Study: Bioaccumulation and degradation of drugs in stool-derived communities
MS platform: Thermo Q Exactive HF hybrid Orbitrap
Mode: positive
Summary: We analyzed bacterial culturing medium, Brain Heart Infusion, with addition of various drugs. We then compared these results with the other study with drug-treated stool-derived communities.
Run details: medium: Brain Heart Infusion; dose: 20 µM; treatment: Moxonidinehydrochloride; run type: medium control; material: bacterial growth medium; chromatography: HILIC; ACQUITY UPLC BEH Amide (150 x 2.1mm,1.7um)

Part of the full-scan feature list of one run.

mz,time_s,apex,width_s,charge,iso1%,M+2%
328.916,47,1.4e6,13,-,-,-
425.973,47,7.0e5,5,-,-,-
305.899,47,4.9e5,5,-,-,-
280.181,47,4.3e5,3,-,-,-
176.092,48,2.3e6,2,-,-,-
70.066,48,6.8e5,10,-,-,-
184.097,48,5.8e5,5,-,-,-
235.108,48,5.8e5,7,-,-,-
227.996,48,4.7e5,2,-,-,-
99.014,48,3.9e5,4,-,-,-
439.984,48,3.4e5,5,-,-,-
60.045,48,3.5e6,11,-,-,-
180.102,48,9.9e5,4,-,-,-
335.032,48,5.1e5,8,-,-,-
269.113,48,4.8e5,4,-,-,-
79.032,48,4.4e5,4,-,-,-
171.113,48,3.9e5,5,-,-,-
226.012,48,3.8e5,13,-,-,-
130.086,48,2.2e6,5,-,-,-
159.969,48,2.0e6,16,-,-,-
257.150,48,2.0e6,5,1,12,-
168.113,48,1.9e6,4,-,-,-
197.092,48,1.8e6,3,1,13,-
180.990,48,1.6e6,16,-,-,-
317.030,48,1.2e6,4,-,-,-
321.070,48,1.1e6,4,1,19,-
200.996,48,1.0e6,15,-,-,-
336.190,48,1.0e6,5,-,-,-
238.108,48,9.1e5,3,-,-,-
234.134,48,8.4e5,3,-,-,-
210.113,48,7.8e5,5,-,-,-
181.988,48,7.2e5,11,-,-,-
280.043,48,7.1e5,4,-,-,-
224.012,48,7.1e5,13,-,-,-
130.159,48,6.3e5,8,-,-,-
140.996,48,5.8e5,13,-,-,-
95.061,48,5.3e5,10,-,-,-
455.287,48,4.3e5,4,-,-,-
236.053,48,4.2e5,4,-,-,-
88.076,48,4.0e5,11,-,-,-
123.048,48,3.6e5,4,-,-,-
178.086,48,3.6e5,6,-,-,-
287.160,48,3.4e5,6,-,-,-
172.956,48,3.4e5,9,-,-,-
299.033,49,1.6e6,5,1,14,-
441.271,49,1.1e6,5,1,25,-
211.127,49,1.0e6,4,-,-,-
255.134,49,7.9e5,7,-,-,-
194.104,49,7.0e5,4,-,-,-
246.134,49,5.2e5,4,-,-,-
200.085,49,4.6e5,4,-,-,-
150.058,49,4.3e5,19,-,-,-
268.129,49,3.5e5,4,-,-,-
344.218,49,2.6e6,11,1,16,-
110.065,49,2.1e6,4,-,-,-
437.117,49,1.7e6,4,1,20,-
271.165,49,1.4e6,7,-,-,-
266.165,49,1.1e6,6,1,18,-
423.103,49,1.1e6,4,1,25,-
97.969,49,9.9e5,18,-,-,-
79.010,49,9.5e5,2,-,-,-
493.266,49,8.9e5,4,1,35,-
187.108,49,6.4e5,5,-,-,-
279.134,49,5.5e5,9,-,-,-
396.213,49,5.3e5,5,-,-,-
153.102,49,4.8e5,5,-,-,-
267.133,49,4.7e5,5,-,-,-
464.128,49,4.4e5,3,-,-,-
327.155,49,4.4e5,7,-,-,-
237.135,49,3.8e5,8,-,-,-
175.119,49,3.4e5,9,-,-,-
270.017,49,3.3e5,3,-,-,-
253.153,49,3.3e5,7,-,-,-
138.055,49,3.2e5,11,-,-,-
98.512,50,3.0e6,16,-,-,-
113.035,50,9.1e5,4,-,-,-
129.066,50,7.9e5,4,-,-,-
92.037,50,4.6e5,21,-,-,-
123.097,50,3.8e5,4,-,-,-
536.106,50,3.7e5,4,-,-,-
274.274,50,3.6e5,6,-,-,-
245.150,50,1.7e6,6,-,-,-
143.082,50,7.0e5,6,-,-,-
277.140,50,1.2e6,6,-,-,-
192.077,50,6.4e5,5,-,-,-
294.054,50,5.6e5,5,-,-,-
366.200,50,5.2e5,6,-,-,-
249.006,50,4.3e5,2,-,-,-
197.111,51,2.4e6,5,-,-,-
115.087,51,1.6e6,5,-,-,-
285.017,51,1.4e6,4,-,-,-
79.035,51,1.0e6,3,-,-,-
280.038,51,6.3e5,4,-,-,-
255.170,51,6.0e5,5,-,-,-
328.177,51,6.0e5,5,-,-,-
337.140,51,4.7e5,6,-,-,-
109.023,51,4.1e5,11,-,-,-
326.043,51,1.0e6,4,-,-,-
254.150,51,9.4e5,7,-,-,-
480.155,51,8.1e5,4,-,-,-
340.059,51,7.3e5,6,-,-,-
251.120,51,7.2e5,5,-,-,-
78.825,51,3.3e5,6,-,-,-
116.144,52,1.4e6,16,-,-,-
192.069,52,1.2e6,6,-,-,-
477.244,52,1.2e6,3,1,24,-
466.141,52,1.0e6,5,1,19,-
285.145,52,4.0e5,9,-,-,-
360.019,52,3.8e5,5,-,-,-
179.079,52,3.7e5,4,-,-,-
252.085,52,3.3e5,4,-,-,-
252.150,52,1.4e6,7,-,-,-
398.022,52,1.0e6,6,-,-,-
509.181,52,1.0e6,4,1,28,-
327.008,52,4.2e5,26,-,-,-
305.113,52,4.1e5,9,-,-,-
239.103,52,3.5e5,5,-,-,-
288.192,52,3.4e5,9,-,-,-
110.020,52,4.0e6,11,-,-,-
152.071,52,1.1e6,9,-,-,-
328.059,52,1.1e6,7,-,-,-
74.523,52,1.0e6,6,-,-,-
266.090,52,9.7e5,4,-,-,-
74.525,52,6.8e5,6,-,-,-
209.129,52,5.7e5,7,-,-,-
136.062,53,4.6e6,7,-,-,-
99.056,53,3.3e6,4,-,-,-
172.097,53,1.5e6,8,-,-,-
268.166,53,1.4e6,7,1,13,-
245.096,53,1.0e6,2,-,-,-
455.262,53,9.3e5,5,1,25,-
481.138,53,6.5e5,2,-,-,-
579.143,53,3.9e5,3,-,-,-
360.068,53,3.5e5,6,-,-,-
141.102,53,8.1e5,6,-,-,-
274.119,53,5.8e5,7,-,-,-
324.093,53,4.4e5,3,-,-,-
152.131,53,3.8e5,6,-,-,-
171.077,53,3.6e5,6,-,-,-
594.143,53,3.3e5,2,-,-,-
323.080,54,1.6e6,7,-,-,-
177.139,54,9.2e5,10,-,-,-
524.181,54,8.6e5,5,1,34,-
233.103,54,7.6e5,5,-,-,-
127.050,54,6.6e5,5,-,-,-
80.025,54,3.5e6,4,-,-,-
257.165,54,1.6e6,7,-,-,-
79.025,54,1.3e6,7,-,-,-
539.240,54,6.2e5,3,1,30,-
369.086,54,5.0e5,6,-,-,-
113.108,54,5.0e5,7,-,-,-
179.045,54,4.0e5,5,-,-,-
565.567,54,3.7e5,14,-,-,-
523.197,54,3.3e5,6,-,-,-
243.149,55,4.1e6,8,-,-,-
61.040,55,3.4e6,2,-,-,-
183.095,55,3.1e6,5,-,-,-
197.173,55,2.5e6,102,-,-,-
170.081,55,1.9e6,7,-,-,-
470.262,55,1.4e6,4,1,21,-
79.009,55,1.1e6,6,-,-,-
491.259,55,6.6e5,4,-,-,-
284.101,55,5.6e5,6,-,-,-
223.181,55,4.8e5,9,-,-,-
125.108,55,4.6e5,9,-,-,-
183.077,55,3.8e5,4,-,-,-
589.335,55,3.6e5,6,-,-,-
141.066,55,3.5e5,11,-,-,-
467.287,55,3.5e5,4,-,-,-
114.055,55,3.5e6,6,-,-,-
131.082,55,2.0e6,5,-,-,-
105.070,55,7.1e5,7,-,-,-
539.180,55,5.1e5,4,-,-,-
310.148,55,4.0e5,2,-,-,-
196.108,55,3.7e5,3,-,-,-
216.077,55,3.6e5,7,-,-,-
338.080,55,2.8e6,5,1,14,-
379.107,55,8.8e5,4,-,-,-
469.278,55,4.9e5,5,-,-,-
333.931,55,4.0e5,3,-,-,-
485.260,55,3.8e5,4,-,-,-
282.120,56,2.1e6,5,1,10,-
238.134,56,1.6e6,7,-,-,-
209.165,56,1.6e6,13,-,-,-
249.135,56,9.9e5,6,-,-,-
245.092,56,8.3e5,4,-,-,-
193.088,56,4.4e5,5,-,-,-
487.259,56,4.3e5,6,-,-,-
375.068,56,4.3e5,5,-,-,-
153.063,56,4.0e5,2,-,-,-
207.113,56,3.5e5,12,-,-,-
389.101,56,3.2e5,2,-,-,-
60.045,56,3.0e6,5,-,-,-
210.115,56,1.6e6,4,-,-,-
201.991,56,1.1e6,4,-,-,-
215.070,56,1.1e6,4,-,-,-
238.119,56,9.3e5,5,-,-,-
538.197,56,5.9e5,4,-,-,-
144.081,56,4.1e5,13,-,-,-
214.074,56,3.8e5,3,-,-,-
